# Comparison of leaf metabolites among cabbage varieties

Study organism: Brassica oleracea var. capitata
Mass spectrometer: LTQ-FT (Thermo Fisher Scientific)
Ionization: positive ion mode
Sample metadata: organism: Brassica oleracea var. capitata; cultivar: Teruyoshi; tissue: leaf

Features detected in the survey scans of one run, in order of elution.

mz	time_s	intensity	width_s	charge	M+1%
235.180	1222	3.2e5	111	-	-
308.106	1224	6.8e4	7	-	-
772.266	1227	4.8e4	13	1	26
251.085	1229	1.9e5	6	-	-
251.083	1229	4.8e4	9	-	-
496.105	1233	4.7e4	9	-	-
235.180	1240	3.2e5	17	1	21
418.022	1246	1.4e5	8	-	-
266.232	1248	4.9e4	54	-	-
540.612	1252	5.8e4	150	-	-
437.149	1260	1.3e6	7	1	17
437.144	1260	1.8e5	12	1	15
437.136	1260	1.7e5	7	1	17
839.260	1264	4.3e4	8	-	-
467.159	1294	1.7e5	8	1	26
348.166	1298	1.4e5	7	-	-
378.025	1313	5.8e4	637	-	-
236.184	1323	5.3e4	25	-	-
236.184	1334	6.6e4	56	-	-
380.032	1346	1.3e5	168	1	18
469.353	1348	5.2e4	144	-	-
235.180	1358	3.3e5	118	1	23
310.067	1360	1.1e5	8	-	-
379.038	1360	6.7e4	624	-	-
496.131	1361	5.7e5	10	1	26
376.042	1361	4.1e4	269	1	23
469.121	1364	1.5e5	10	1	31
496.125	1364	7.7e4	10	-	-
235.180	1370	3.4e5	31	-	-
324.125	1372	4.6e4	12	-	-
306.101	1375	4.3e4	12	-	-
306.097	1376	6.0e5	10	1	15
628.213	1376	3.1e5	10	1	28
611.187	1376	1.6e5	10	1	46
306.094	1376	1.2e5	10	1	20
914.371	1376	1.2e5	13	1	51
306.091	1376	8.3e4	10	1	24
323.123	1378	5.8e5	11	1	20
323.121	1378	1.3e5	13	1	10
394.113	1378	9.4e4	10	1	23
323.117	1378	8.9e4	11	1	15
306.100	1378	6.0e4	7	-	-
411.139	1380	1.2e5	7	1	23
320.112	1385	4.8e4	13	-	-
469.353	1388	5.9e4	41	-	-
494.116	1388	3.9e4	9	1	43
235.180	1394	3.3e5	17	-	-
531.170	1398	8.2e5	9	1	24
772.266	1398	3.7e5	9	1	37
772.250	1398	6.3e4	9	-	-
772.228	1398	6.1e4	9	1	45
336.107	1403	1.2e5	8	-	-
353.134	1405	1.5e5	11	1	16
391.045	1405	5.2e4	6	-	-
266.232	1407	5.1e4	47	-	-
526.142	1407	4.2e4	6	-	-
235.180	1417	3.2e5	22	-	-
501.160	1419	5.1e4	9	-	-
742.255	1419	3.8e4	9	-	-
469.353	1423	5.5e4	38	-	-
540.946	1429	4.3e4	98	-	-
405.060	1445	1.3e5	9	-	-
235.180	1449	3.4e5	26	-	-
457.206	1454	7.0e4	10	-	-
266.232	1457	4.5e4	67	-	-
236.184	1461	7.3e4	118	-	-
501.092	1471	1.0e5	9	-	-
178.035	1479	5.1e4	9	-	-
236.184	1498	5.7e4	12	-	-
526.142	1498	4.8e4	8	-	-
608.136	1502	4.9e4	11	1	24
236.184	1504	7.5e4	39	-	-
266.232	1504	4.8e4	94	-	-
737.228	1514	4.1e5	10	1	37
978.323	1514	1.4e5	10	1	56
737.194	1514	6.4e4	10	-	-
619.276	1525	8.2e4	10	-	-
811.919	1528	4.2e4	336	-	-
707.217	1534	6.1e4	10	-	-
469.353	1534	5.6e4	109	-	-
533.065	1558	6.1e4	9	-	-
236.184	1576	7.8e4	64	-	-
430.170	1576	4.8e4	10	-	-
224.185	1592	5.3e4	18	-	-
810.874	1595	4.2e4	1498	-	-
380.032	1602	1.5e5	283	-	-
737.228	1602	8.5e4	9	1	44
235.180	1604	3.5e5	155	1	23
811.919	1606	3.9e4	224	-	-
810.373	1633	5.2e4	1621	-	-
236.184	1640	7.4e4	30	-	-
469.353	1649	6.6e4	130	-	-
235.180	1654	3.5e5	32	-	-
811.418	1673	1.0e5	1516	-	-
236.184	1679	8.0e4	40	-	-
235.180	1700	3.6e5	37	1	18
469.353	1705	5.9e4	56	-	-
236.184	1719	8.2e4	37	-	-
235.180	1728	3.7e5	37	-	-
469.353	1742	6.4e4	97	-	-
235.180	1767	3.6e5	18	-	-
540.612	1770	1.0e5	267	-	-
266.232	1772	5.4e4	92	-	-
236.184	1774	8.3e4	69	-	-
380.032	1777	1.6e5	153	-	-
235.180	1795	3.7e5	12	-	-
235.180	1812	3.7e5	16	1	22
380.032	1812	1.5e5	18	1	21
266.232	1836	4.7e4	21	-	-
469.353	1839	5.7e4	27	-	-
378.039	1844	5.0e4	872	-	-
1118.721	1853	2.0e5	818	-	-
469.353	1867	6.8e4	10	-	-
266.232	1874	5.0e4	57	1	17
810.899	1883	5.7e4	92	-	-
236.184	1889	8.7e4	115	-	-
378.025	1889	7.2e4	585	-	-
235.180	1892	3.9e5	28	1	20
469.353	1896	6.5e4	34	-	-
235.180	1904	3.7e5	8	-	-
609.269	1911	6.1e4	1056	1	36
469.353	1915	6.7e4	136	-	-
266.232	1917	5.0e4	28	-	-
266.232	1932	4.5e4	24	-	-
235.180	1945	3.7e5	13	-	-
235.180	1951	3.9e5	17	1	22
1119.724	1966	1.4e5	716	-	-
266.232	1968	4.5e4	79	-	-
235.180	1977	4.1e5	15	-	-
235.180	1988	4.1e5	34	-	-
1120.727	2003	5.0e4	823	-	-
380.032	2016	1.6e5	204	1	18
236.184	2016	9.1e4	56	-	-
235.180	2024	3.9e5	15	1	23
378.039	2026	5.2e4	34	1	20
469.353	2044	6.6e4	57	-	-
378.039	2047	5.3e4	24	-	-
236.184	2061	8.9e4	14	-	-
266.232	2065	3.9e4	41	-	-
611.287	2075	4.6e4	817	-	-
236.184	2077	9.4e4	24	-	-
378.039	2077	5.5e4	34	-	-
235.180	2085	4.2e5	38	-	-
380.032	2087	1.8e5	86	-	-
266.232	2095	4.2e4	47	-	-
379.038	2103	8.5e4	622	-	-
235.180	2108	4.2e5	8	-	-
469.353	2112	6.5e4	39	-	-
236.184	2114	9.1e4	28	-	-
380.032	2116	1.7e5	20	-	-
376.042	2122	5.0e4	37	1	19
380.032	2134	1.7e5	23	-	-
236.184	2134	9.4e4	43	-	-
378.039	2134	5.5e4	19	-	-
469.353	2142	6.2e4	18	-	-
266.232	2142	4.1e4	33	-	-
609.256	2144	8.8e4	1782	-	-
235.180	2146	4.6e5	49	1	20
380.032	2146	1.7e5	52	1	19
377.041	2146	1.2e5	1362	1	6
266.232	2162	6.9e4	16	-	-
469.353	2164	5.9e4	20	-	-
236.184	2168	9.3e4	37	-	-
235.180	2176	4.2e5	22	-	-
378.039	2176	5.6e4	50	-	-
762.211	2188	5.2e4	10	1	26
266.231	2188	4.4e4	21	-	-
404.206	2190	2.1e5	10	-	-
266.232	2190	2.0e5	23	-	-
387.180	2190	1.6e5	12	-	-
249.206	2190	6.9e4	21	-	-
995.453	2190	5.2e4	12	1	69
790.379	2190	3.8e4	8	1	70
504.259	2191	7.4e4	14	1	31
253.081	2193	1.2e5	6	-	-
253.090	2193	9.4e4	17	-	-
639.258	2196	6.3e4	8	-	-
253.081	2198	7.7e5	7	1	19
476.276	2198	9.2e4	10	1	28
861.358	2200	6.8e4	14	-	-
253.086	2201	6.1e6	12	1	15
253.082	2201	1.1e6	14	1	17
505.164	2201	1.0e6	12	1	40
294.111	2201	7.1e4	9	-	-
253.085	2203	1.5e6	17	1	12
253.089	2203	1.9e5	15	1	13
505.148	2203	1.1e5	9	1	33
505.157	2203	1.1e5	10	-	-
505.173	2203	8.4e4	7	-	-
810.398	2205	6.8e4	415	-	-
294.113	2205	4.7e4	14	-	-
380.032	2207	1.6e5	15	1	23
380.032	2213	1.5e5	7	-	-
235.180	2218	4.3e5	39	1	22
518.324	2218	2.1e5	10	1	21
376.042	2222	5.3e4	109	1	12
551.351	2227	4.2e4	151	-	-
476.275	2229	4.6e4	6	-	-
476.277	2233	8.2e4	7	-	-
236.184	2250	9.8e4	47	-	-
